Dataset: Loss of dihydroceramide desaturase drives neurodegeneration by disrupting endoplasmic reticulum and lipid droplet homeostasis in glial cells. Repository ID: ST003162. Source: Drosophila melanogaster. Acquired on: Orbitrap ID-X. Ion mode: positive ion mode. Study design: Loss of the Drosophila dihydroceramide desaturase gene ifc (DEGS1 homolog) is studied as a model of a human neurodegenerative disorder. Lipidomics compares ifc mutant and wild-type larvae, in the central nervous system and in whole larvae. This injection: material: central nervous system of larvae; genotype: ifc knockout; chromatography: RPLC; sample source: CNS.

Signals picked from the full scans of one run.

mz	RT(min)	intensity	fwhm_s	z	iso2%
696.438	25.38	5.1e4	2	-	-
788.610	25.38	5.0e4	3	-	-
703.508	25.38	4.8e4	2	2	-
535.335	25.38	4.8e4	2	-	-
615.455	25.38	4.7e4	2	2	-
598.489	25.38	4.7e4	2	-	-
753.568	25.38	4.6e4	2	-	-
920.688	25.38	4.5e4	2	-	-
557.348	25.38	4.5e4	2	2	-
625.432	25.38	4.5e4	2	2	-
568.567	25.38	4.4e4	2	-	-
554.463	25.38	4.4e4	2	-	-
513.322	25.38	4.3e4	2	2	-
1080.797	25.38	4.3e4	2	-	-
1074.715	25.38	4.2e4	2	-	-
640.536	25.38	4.2e4	2	-	-
1144.777	25.38	4.2e4	3	-	-
638.608	25.38	4.1e4	1	-	-
644.395	25.38	4.1e4	4	-	-
368.425	25.38	4.0e4	2	-	-
725.521	25.38	4.0e4	2	-	-
459.249	25.38	4.0e4	2	-	-
1200.725	25.38	4.0e4	2	-	-
681.707	25.38	4.0e4	2	-	-
480.296	25.38	3.9e4	2	-	-
571.429	25.38	3.9e4	2	2	-
513.843	25.54	4.6e4	3	-	-
707.492	25.94	5.2e4	2	-	-
778.590	25.94	4.3e4	2	-	-
